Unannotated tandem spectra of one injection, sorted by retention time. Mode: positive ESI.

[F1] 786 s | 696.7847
200.0559 6
210.1365 77
211.1617 12
224.1387 100
225.1581 12
228.1442 58
229.1439 8
242.1295 33
243.1558 6
297.2225 6
455.2300 9
469.2577 10
470.3671 6
569.3220 21
583.3049 27
584.3033 8
668.4505 16
669.3997 6

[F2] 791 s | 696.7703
200.0944 9
210.1400 77
211.1292 8
224.1305 100
225.1375 16
228.1372 69
229.2059 7
242.1215 28
455.2129 14
469.2601 25
470.3383 8
487.1562 7
569.2740 14
570.2354 8
583.2798 35
584.3147 15
668.4380 27
669.3972 8

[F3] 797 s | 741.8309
210.1386 7
224.1334 11
228.1167 3
242.1309 2
469.3067 2
668.4394 2
696.3893 100
697.3514 28
698.4072 3

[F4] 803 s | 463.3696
186.0229 11
198.0417 100
198.9973 7
199.9665 6
215.9979 78
217.0610 12
248.9949 6
355.1957 17
391.3265 7
402.4167 6
416.0371 9
417.2235 11
419.1776 9
443.2751 12
444.3606 9
445.2833 15
446.2194 10
447.2664 11

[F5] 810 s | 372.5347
110.0920 100
123.1640 6
125.0219 5
128.9594 5
140.0101 6
156.9907 5
209.0843 5
217.0219 5
227.8969 5
233.1069 5
237.1558 12
249.1172 7
255.0530 11
275.0907 6
330.9908 10
353.3014 40
355.1373 14
355.9784 5

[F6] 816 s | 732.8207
232.1684 8
246.1162 16
250.0947 3
264.1400 3
364.1984 58
365.1726 14
366.2161 3
378.1899 100
379.2197 18
396.2056 9
491.2338 26
492.2904 4
505.2783 12
605.3049 96
606.3247 28
607.2351 4
619.2936 52
620.4108 13

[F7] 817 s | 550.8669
282.2684 8
294.2823 100
295.1929 24
300.2555 20
301.3309 4
532.5359 14
533.1653 2

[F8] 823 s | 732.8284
232.0853 5
246.1199 13
264.1474 4
364.2158 47
365.1994 10
378.2408 100
379.2262 26
382.2612 4
396.1751 5
491.2605 35
505.2382 14
506.2587 4
605.2924 96
606.2797 25
607.2664 3
619.3131 38
620.3466 13
621.3147 4

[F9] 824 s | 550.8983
282.2695 11
283.2648 2
294.2831 100
295.3054 17
300.3170 22
301.2137 3
403.1731 2
507.2655 6
531.3841 3
532.4679 6
533.5369 3

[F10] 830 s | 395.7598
185.1487 8
241.1152 10
251.1665 31
253.1470 9
269.1717 27
270.1969 8
271.1939 14
283.1865 7
293.2109 30
294.2112 9
307.1907 15
311.2125 100
312.1767 27
325.2554 18
326.2332 6
335.2410 7
377.2814 85
378.3348 28

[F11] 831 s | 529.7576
270.2424 13
271.3221 45
272.2963 28
285.0540 29
350.2983 100
351.2303 33
369.1482 13
417.2121 18
419.2257 15
429.2487 17
469.3764 17
483.2401 42
484.2094 18
485.2362 76
488.1113 17
505.8229 13
511.3590 21
512.4008 27

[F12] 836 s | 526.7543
270.2437 100
271.2971 21
282.2789 6
300.2720 19
301.2692 5
508.4569 6
509.5572 3

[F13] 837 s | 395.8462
199.1946 10
239.2439 10
241.1161 9
251.1694 30
253.1448 9
269.1736 37
283.1630 18
293.1490 45
294.2648 17
307.2068 22
311.2025 99
312.1824 22
325.2474 22
335.3140 11
337.2464 10
376.3793 16
377.2905 100
378.2710 30

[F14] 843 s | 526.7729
270.2935 100
271.2305 12
272.2788 3
282.2325 8
283.2552 3
300.2433 27
301.2496 5
393.3003 3
467.2927 2
507.2810 5
508.4694 8
509.2012 2
509.5798 3
510.3061 2

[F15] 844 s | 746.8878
224.1444 2
246.0921 11
247.1626 3
264.1449 4
378.1908 100
379.2308 22
380.2411 3
396.2244 9
505.2657 26
506.2986 6
619.3210 87
620.3275 23
621.2966 4
711.4384 2

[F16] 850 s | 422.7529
128.1399 22
137.1671 12
139.1138 100
164.1445 11
172.1023 39
195.1451 17
206.8355 10
210.2121 11
266.2005 18
341.2528 10
381.8594 13
382.2470 30
399.9245 11
400.7511 18
402.0247 11
403.1236 10
404.3050 63
405.4263 29

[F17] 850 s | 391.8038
113.1359 9
149.0223 100
149.9913 10
167.0150 32
199.1040 5
215.0356 3
278.7183 5
279.0741 40
279.9140 9
291.1398 10
295.2223 3
321.2672 4
335.3214 4
362.1470 3
373.2813 3
374.2219 4
375.2200 8
382.7444 3

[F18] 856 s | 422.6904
128.1139 19
139.1273 80
172.0558 58
200.0573 26
239.0470 28
267.2247 19
285.1297 44
341.1499 24
377.2462 31
379.3775 19
382.1652 40
400.0100 22
400.8446 29
401.0866 29
401.3128 22
401.8376 25
404.3426 100
405.3797 68

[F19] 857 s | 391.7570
149.0051 100
166.9758 26
177.1107 25
260.0307 8
267.1464 14
268.1038 25
278.3212 8
279.0896 54
289.1446 9
307.0535 12
309.1219 8
320.3390 11
321.1871 15
360.3381 8
372.4232 11
373.3076 20
376.1704 12
383.1156 8

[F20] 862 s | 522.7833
229.0763 3
255.2364 9
256.2095 4
270.2965 98
271.2758 20
284.3148 4
298.3644 100
299.3220 23
349.1422 4
350.9605 4
360.0998 4
419.2949 4
440.9907 4
461.1960 4
467.3035 3
503.3108 4
504.4143 4
505.0676 3

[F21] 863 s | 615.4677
195.0721 18
303.2429 2
317.1830 6
319.2259 3
333.1862 4
335.1945 100
336.1498 16
337.1885 3
357.0170 3
415.2560 3
557.4879 3
579.4112 9
595.3613 5
597.4598 4
599.3462 4
609.3481 2
611.4263 6
613.3549 8

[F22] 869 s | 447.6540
130.0987 3
172.1022 11
200.0903 100
201.0528 11
202.0184 4

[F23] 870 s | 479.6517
151.0217 3
156.1431 8
184.0860 16
185.0812 6
197.0886 59
198.0325 12
200.0752 5
215.0771 100
216.0340 6
216.9539 3
270.2094 3
280.2442 8
296.2520 3
330.7405 3
389.2094 3
447.2950 11
459.2345 4
462.3932 5

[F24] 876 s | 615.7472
195.0648 21
196.0640 2
309.2720 2
335.1812 100
336.1903 26
459.3399 3
468.2719 2
481.3702 4
484.4738 3
557.3453 8
558.4410 3
578.1782 2
596.4466 5

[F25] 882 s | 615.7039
195.0872 24
303.1001 3
313.1005 6
317.1061 6
333.1353 5
335.1907 100
336.2035 23
337.1055 4
371.2089 18
372.2158 7
503.2924 5
557.3184 5
579.4131 3
585.4189 3
598.3713 3
599.3672 5
611.3630 3
613.3177 8

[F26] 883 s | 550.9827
294.1814 3
296.2567 5
297.1822 5
298.3669 100
299.3494 24
337.1921 3
357.0672 2
359.1184 2
377.1734 2
461.3558 3
479.2804 2
491.3715 8
501.3533 3
505.2755 2
533.4077 2
534.9142 3
535.3948 31

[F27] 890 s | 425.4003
128.1142 18
130.0510 12
139.1467 100
149.1677 20
153.9765 13
154.1944 22
172.0884 29
188.1155 12
200.0097 73
201.0981 17
202.0078 14
212.1580 11
268.2427 13
303.6916 14
322.3656 11
331.1474 12
406.3987 34
407.3528 44

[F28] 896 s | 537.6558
197.1085 17
213.0877 6
255.1088 100
256.0831 10
497.1632 4
527.3656 2

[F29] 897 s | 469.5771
163.0674 37
185.0545 45
203.0547 68
265.1419 50
300.2198 59
327.1830 50
335.0863 36
337.0949 41
339.1630 100
381.1175 42
384.2274 38
397.2910 43
399.2301 88
409.3601 35
421.3227 41
438.3231 49
449.4341 38
452.3779 86

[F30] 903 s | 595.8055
213.1207 3
255.1373 25
256.1724 4
271.0818 19
313.1544 100
314.1729 15

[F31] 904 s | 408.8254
190.0511 13
226.1472 31
240.1202 16
268.1771 27
269.1477 10
283.1537 29
322.2131 12
349.2504 9
350.2761 100
351.2866 32
364.2740 34
365.2656 12
366.3109 94
367.2735 21
380.2974 48
381.3379 12
390.3026 44
391.3005 11

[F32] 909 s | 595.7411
213.1055 2
255.1451 26
256.0840 5
271.0815 18
313.1565 100
314.1555 15

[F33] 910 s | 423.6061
130.0340 3
172.0910 13
200.0550 100
201.0725 14
202.0293 4

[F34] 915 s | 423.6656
130.1194 4
172.1144 8
191.1746 3
200.0433 100
201.0908 12
225.1144 5
243.1217 19
376.9358 3
377.3260 3
404.2750 2
405.2756 8
406.2614 3

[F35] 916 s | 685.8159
300.9906 38
347.3033 42
411.2408 52
421.4280 42
433.2406 55
538.2722 43
576.3656 44
624.4821 50
640.3392 68
641.2578 49
647.3096 65
648.2708 45
649.3035 42
656.8030 41
669.3066 83
681.5116 100
682.4930 39
683.4066 74

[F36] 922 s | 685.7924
228.0525 18
264.1160 30
297.2094 30
357.3030 20
515.2347 36
531.3345 27
542.6157 34
545.2720 21
553.2095 24
569.3037 24
597.4439 24
609.6096 40
624.4910 21
626.3028 21
634.2095 33
643.1781 26
667.4554 30
668.3330 100

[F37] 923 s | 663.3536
405.2047 7
489.3279 20
490.3743 5
495.2551 33
496.2388 20
549.3035 2
551.2886 90
552.2808 28
607.3262 100
608.2816 26

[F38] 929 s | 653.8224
271.1352 12
313.1830 34
314.1662 5
329.1585 23
330.2659 3
371.2408 100
372.2136 14

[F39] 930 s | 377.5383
157.0997 8
183.1464 9
185.1379 10
195.0462 18
197.0515 9
209.0891 11
250.1392 13
251.1554 43
253.1272 25
254.2268 10
265.1387 8
283.2164 19
293.1737 100
294.2101 22
297.2062 14
307.2196 22
308.2126 11
335.2007 9

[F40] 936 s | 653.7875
271.1044 9
313.1981 36
314.1934 5
317.2350 5
329.1567 26
330.1927 4
331.1097 2
371.2321 100
372.1818 16
373.2267 4

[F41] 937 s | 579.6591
237.1022 6
238.1835 4
239.1254 9
251.1279 3
255.1393 4
297.1096 53
298.1373 7
369.2090 3
461.3427 17
477.4030 4
478.4112 2
519.3806 100
520.3344 38
521.2729 8
546.4424 2
560.4434 3
561.3591 4
562.0887 3

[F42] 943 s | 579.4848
297.1458 41
428.3883 11
434.3296 36
435.3485 100
436.3417 20
461.2630 15
463.2681 9
519.4104 96
520.4343 26
545.4535 61
546.3597 17
547.4359 38
548.3323 14
560.4432 9
561.3148 12
562.3961 18
575.3533 20
577.3354 8

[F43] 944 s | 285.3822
119.1576 17
121.1163 24
137.0199 15
165.0579 100
166.0850 7
175.0741 6
177.0267 45
178.0380 9
179.0510 14
189.0466 6
191.0050 22
197.0947 11
205.0880 6
229.1155 7
239.1129 18
257.0838 6
267.0889 12
268.2718 7

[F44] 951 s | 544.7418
165.1030 20
250.2547 30
276.2773 17
277.2031 72
278.1957 14
294.2206 42
295.2179 38
296.3161 17
358.3391 39
372.3017 20
373.3503 16
374.3535 28
447.2823 11
509.4305 14
525.3648 13
526.4322 100
527.4070 49
528.4098 17

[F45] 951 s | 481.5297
325.2239 20
326.2386 5
355.1957 100
356.1855 21
357.2612 2
453.3262 3

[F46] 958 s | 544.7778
165.1048 10
241.1652 8
250.2290 42
276.1764 16
277.1860 59
278.1964 9
294.1824 40
295.1929 37
296.0970 11
358.3765 49
359.3127 11
372.3182 13
373.3172 8
374.4467 14
525.4573 25
526.4648 100
527.4105 48
528.4590 8

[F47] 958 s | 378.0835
157.1043 67
159.0976 96
171.1046 100
183.1333 22
197.1007 39
199.1280 33
209.1068 33
211.0605 24
225.0557 20
237.0550 18
251.1391 65
253.1463 86
265.0962 19
281.1994 18
283.2467 19
293.2078 92
295.1132 28
309.2413 37

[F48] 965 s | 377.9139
155.1182 15
157.0932 59
158.1345 14
159.1039 47
171.1029 62
183.1117 21
185.1429 17
195.0833 16
197.0954 42
199.0679 18
211.1165 28
225.0874 14
251.1223 56
252.1182 27
253.1119 44
283.2255 22
293.2043 100
294.1480 13

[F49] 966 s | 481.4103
239.1216 9
259.0801 6
283.1691 15
325.1841 24
355.2042 100
356.1945 23
381.3388 38
382.3276 13
383.3526 10
420.3830 6
435.3451 7
448.4306 8
449.4341 9
453.2513 8
461.4380 8
462.3989 11
463.1313 10
463.4522 11

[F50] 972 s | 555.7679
273.0849 5
323.3044 2
461.3429 19
462.4004 4
519.3916 100
520.3750 26
521.3658 5
537.3759 2
538.6071 2

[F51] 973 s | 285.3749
105.0748 7
119.1088 18
121.0967 12
123.0471 7
137.0226 17
165.0363 100
166.0440 10
177.0639 55
178.0468 14
179.0490 15
189.0927 9
191.0213 18
197.1086 12
221.1014 7
239.1178 23
261.7951 7
267.0977 18
268.1238 10

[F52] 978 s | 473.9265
173.0711 17
211.0446 13
212.0854 15
213.1096 17
223.1167 61
224.1023 43
225.1243 34
226.1477 13
251.1263 21
253.1796 34
265.1614 22
267.1645 100
268.2151 17
269.1723 13
280.1471 17
281.1571 36
417.3163 73
418.2938 16

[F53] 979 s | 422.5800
134.1095 40
135.1102 7
148.1609 15
182.0474 4
194.0630 9
195.1190 5
196.0847 4
238.2280 6
260.2145 24
274.2543 13
296.2418 21
297.2255 6
322.1936 10
336.2589 100
337.2516 40
338.2487 9
350.2892 11
351.2612 8

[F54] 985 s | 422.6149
120.0640 4
134.0960 56
135.0714 7
148.1431 17
162.1131 5
195.0261 6
252.1706 4
260.2292 4
274.2498 9
288.1736 5
296.1747 15
322.2267 8
336.2615 100
337.2483 37
338.2057 7
350.2888 10
351.2150 6
352.2842 6

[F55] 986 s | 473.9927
174.0863 19
211.1066 51
223.1213 71
224.1288 54
225.1115 70
253.1627 40
265.1789 29
266.1332 30
267.1706 100
268.1211 32
269.1017 24
279.2303 27
281.1657 40
361.2688 21
417.3021 97
418.3503 32
429.3358 23
457.2421 19

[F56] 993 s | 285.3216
117.0633 6
119.0738 13
121.1309 21
133.1280 6
137.0802 19
165.0413 100
175.0636 6
177.0102 42
178.0404 12
179.0350 21
189.0559 8
190.0652 6
191.0285 16
197.0710 10
221.1162 7
239.1631 14
267.0830 11
268.1600 7

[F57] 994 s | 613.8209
295.1826 4
331.1623 4
519.4023 29
520.3966 10
577.3920 100
578.3544 38
579.3632 8
596.4879 4

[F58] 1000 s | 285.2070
117.0843 8
119.0934 21
121.1034 15
134.1309 11
137.0785 14
165.0114 100
177.0352 60
178.0204 10
179.0583 15
188.9958 10
191.0088 22
193.0972 8
197.1222 11
225.1139 9
239.0280 20
248.9851 9
267.0792 23
268.2631 13

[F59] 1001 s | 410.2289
134.0955 9
141.0373 2
162.0819 28
163.1283 5
190.0699 51
191.0518 6
195.1233 4
283.1753 100
284.1500 18
287.1941 3
288.3461 3
289.0807 26
289.9380 3
363.0413 2
391.2251 4
392.2904 2

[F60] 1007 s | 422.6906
134.1128 12
148.1320 15
162.1327 5
296.2208 4
322.2784 9
323.2480 3
336.2476 100
337.2589 37
338.2373 4
350.2526 14
351.2558 7
364.3046 3

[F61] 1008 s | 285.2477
119.1263 16
121.0735 25
134.1517 9
137.0792 27
163.0645 8
165.0514 100
177.0543 68
178.0781 18
179.1048 13
191.0435 23
193.0364 13
197.0848 18
205.0343 8
211.0591 8
216.9712 9
229.0940 7
239.0953 23
267.0764 14

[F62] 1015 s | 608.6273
258.0847 77
267.1483 40
309.3684 34
346.9905 34
350.0845 33
351.8898 45
357.1854 33
384.3037 44
409.2914 34
439.1291 57
495.2109 32
504.3373 55
532.2438 41
576.4720 42
589.1226 57
591.5239 73
603.2347 56
606.3339 100

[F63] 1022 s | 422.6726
134.0790 5
148.0726 13
195.0641 3
296.1913 5
322.2399 8
323.1931 3
336.2756 100
337.2533 30
338.2108 4
350.2490 11
351.2846 8

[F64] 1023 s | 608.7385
340.2014 14
344.2455 19
354.4049 10
355.0742 32
357.3188 10
358.2256 10
359.2847 13
360.2843 16
362.2762 16
461.1010 12
482.0504 15
549.4838 32
571.3723 15
576.4452 100
577.5094 38
590.4609 33
591.3147 17
592.5186 11

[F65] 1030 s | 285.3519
119.1184 14
121.1246 20
137.0613 14
145.0787 9
165.0547 100
166.0260 8
177.0276 53
179.0372 10
189.0428 9
191.0615 25
193.0337 10
197.1241 11
211.0735 9
221.1175 8
225.1042 7
239.1087 20
267.0944 13
268.1689 9

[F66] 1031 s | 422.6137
134.0664 9
148.1092 9
195.1379 15
239.1988 3
285.1516 7
296.2548 8
297.2157 3
322.1928 8
323.2008 3
336.2531 100
337.2436 32
338.2910 5
350.2459 5
351.2975 7
364.2744 4
375.2682 6
377.2301 11
378.2292 5

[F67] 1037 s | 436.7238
134.1221 27
135.0837 4
148.1537 14
162.1087 4
191.0495 3
195.0903 7
296.1410 3
322.2299 11
336.2605 65
337.2375 22
350.2438 100
351.3005 37
352.3010 9
364.2580 13
365.2765 8
366.2920 5
378.2853 5
391.2058 4

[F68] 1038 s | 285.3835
119.0627 17
121.1439 31
133.1509 7
137.0525 14
145.1288 8
165.0271 100
177.0433 72
178.0482 11
179.0745 17
189.1070 7
191.0245 30
192.9924 7
197.0960 13
215.1394 7
221.1130 8
239.0811 16
257.0358 8
267.1047 12

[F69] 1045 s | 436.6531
134.0811 19
148.1105 17
162.1435 4
177.0426 4
195.1117 8
310.2892 5
322.2000 8
323.2277 4
336.2720 88
337.2484 29
350.2961 100
351.2752 36
352.2664 4
364.3212 12
365.2119 4
391.2382 11
407.2749 3
417.2397 5

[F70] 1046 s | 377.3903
157.1541 9
171.1031 6
183.1005 10
185.1235 9
213.1107 7
223.1299 9
227.1798 6
237.1382 10
251.1696 45
252.1887 8
253.1519 23
265.1084 6
269.1752 13
283.2253 14
293.1837 100
294.2116 16
297.2267 15
307.1935 19

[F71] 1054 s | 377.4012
159.0540 13
171.0609 24
183.1381 21
195.1270 28
197.1434 18
209.0995 14
231.1372 18
237.1728 18
250.2450 12
251.1203 15
252.1133 21
253.1039 25
267.1588 15
283.2545 20
287.1548 18
293.1762 100
307.1289 20
308.8804 13

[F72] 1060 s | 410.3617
134.1461 7
162.1196 35
163.1344 4
190.0429 69
191.0699 8
229.0347 4
243.0420 5
257.0383 3
271.0878 4
283.1490 100
284.1861 19
287.2058 3
289.0270 24
339.1868 5
383.1865 10
391.1530 5
393.2100 4
394.7542 3

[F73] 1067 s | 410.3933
134.0997 13
162.0834 22
190.0659 73
191.0976 10
195.1469 2
201.0509 2
215.0777 2
231.0868 3
283.1485 100
284.1568 21
288.1450 3
289.1392 17
289.9814 3
325.3315 3
339.2070 4
383.2197 7
391.1932 6

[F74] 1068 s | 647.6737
235.0854 8
273.0803 4
290.9906 10
329.1558 12
337.1955 5
347.1675 12
385.2082 38
386.2322 10
441.2620 100
442.2688 27
479.2622 3
535.2915 10
536.1362 3
591.3173 38
592.3552 28
606.0363 5
628.6403 3
629.2892 5

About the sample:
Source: Fungi
MS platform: amaZon X
Preparation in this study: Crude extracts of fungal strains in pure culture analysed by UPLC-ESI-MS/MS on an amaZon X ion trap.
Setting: root endosphere isolate
Method: UPLC-ESI-MS/MS, amaZon X
Material: crude extract of pure fungal culture
Dataset: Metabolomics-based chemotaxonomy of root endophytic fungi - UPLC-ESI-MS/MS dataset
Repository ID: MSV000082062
